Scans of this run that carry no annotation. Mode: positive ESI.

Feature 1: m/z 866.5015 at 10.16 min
[146.981, 8] [305.979, 100] [306.981, 19] [307.984, 5] [587.555, 4] [625.518, 11] [628.268, 6] [749.511, 17] [750.519, 7] [808.583, 30] [809.583, 11] [810.587, 6] [864.491, 5] [866.500, 61]

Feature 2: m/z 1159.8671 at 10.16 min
[146.979, 13] [184.072, 14] [584.503, 5] [625.532, 5] [707.501, 28] [708.500, 17] [709.504, 5] [744.591, 7] [749.510, 10] [750.508, 8] [766.572, 100] [767.575, 45] [768.578, 15] [808.582, 38] [809.584, 22]

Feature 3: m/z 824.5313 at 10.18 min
[146.981, 16] [184.074, 100] [185.074, 5] [561.521, 5] [583.507, 5] [707.499, 30] [708.500, 14] [709.506, 4] [761.531, 4] [766.573, 54] [767.573, 24] [768.577, 5] [821.619, 5] [822.638, 5] [824.530, 5]

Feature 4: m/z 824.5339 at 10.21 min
[124.998, 4] [146.981, 15] [184.073, 100] [185.075, 5] [279.266, 5] [561.529, 6] [707.498, 27] [708.502, 16] [709.515, 4] [766.576, 55] [767.577, 32] [768.580, 5] [821.623, 5] [822.632, 7]

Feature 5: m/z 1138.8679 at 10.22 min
[146.982, 8] [184.075, 7] [625.517, 4] [707.500, 31] [708.505, 19] [709.511, 6] [744.603, 4] [766.575, 100] [767.580, 43] [768.578, 12] [769.573, 4] [808.589, 11] [809.595, 4]

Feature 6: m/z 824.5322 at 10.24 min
[86.096, 4] [146.980, 16] [184.072, 100] [185.076, 5] [279.268, 9] [561.521, 7] [707.498, 38] [708.507, 18] [766.575, 67] [767.578, 37] [768.569, 6] [768.635, 4] [820.619, 4] [821.643, 4] [822.637, 8] [824.533, 4]

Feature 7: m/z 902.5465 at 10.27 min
[146.981, 19] [279.267, 14] [305.975, 5] [561.519, 5] [707.498, 56] [708.510, 25] [709.496, 5] [766.572, 100] [767.579, 51] [768.580, 15]

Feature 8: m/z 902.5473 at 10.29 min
[146.982, 18] [279.266, 6] [305.982, 4] [561.521, 6] [583.503, 4] [707.501, 49] [708.501, 21] [709.512, 5] [766.573, 100] [767.577, 54] [768.570, 13] [899.751, 4]

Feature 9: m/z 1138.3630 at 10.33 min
[146.980, 17] [184.071, 17] [583.508, 6] [707.497, 26] [708.500, 16] [744.568, 5] [766.573, 100] [767.573, 53] [768.584, 9] [808.579, 16] [809.583, 5]

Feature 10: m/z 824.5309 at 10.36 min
[146.982, 22] [184.073, 100] [185.075, 7] [279.272, 6] [561.529, 4] [707.500, 52] [708.507, 19] [766.573, 70] [767.577, 45] [768.580, 9] [821.629, 7] [822.642, 4] [824.532, 9]

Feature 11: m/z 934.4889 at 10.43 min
[146.981, 41] [561.520, 6] [583.500, 5] [707.500, 55] [708.500, 26] [749.504, 6] [766.573, 100] [767.575, 63] [768.574, 14] [808.580, 14] [809.599, 6] [931.232, 6]

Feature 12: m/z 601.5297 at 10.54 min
[226.951, 3] [601.529, 100]

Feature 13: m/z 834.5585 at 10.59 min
[86.098, 3] [146.980, 36] [184.072, 6] [279.269, 10] [280.272, 4] [561.529, 7] [562.532, 4] [583.498, 4] [707.498, 57] [708.505, 26] [709.512, 8] [766.573, 100] [767.576, 59] [768.577, 12]

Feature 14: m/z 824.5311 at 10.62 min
[86.098, 5] [146.981, 28] [184.073, 100] [185.076, 7] [279.267, 7] [561.530, 11] [707.499, 38] [708.502, 14] [766.572, 78] [767.575, 28] [768.581, 7] [820.616, 5] [822.630, 6]

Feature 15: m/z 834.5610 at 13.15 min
[146.981, 17] [158.964, 11] [208.000, 7] [226.951, 100] [279.270, 6] [294.939, 9] [362.926, 41] [430.914, 32] [498.901, 5] [561.528, 6] [566.886, 5] [707.499, 42] [708.505, 18] [747.493, 27] [748.496, 11] [766.575, 67] [767.578, 37] [768.581, 12]

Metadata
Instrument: maXis
Sample: method: C18 RP-UHPLC, positive ESI, maXis Impact; run type: blank
Study: Sytem wide MS class 2018 Food group 1 meat
Keywords: meat, food, GFOP
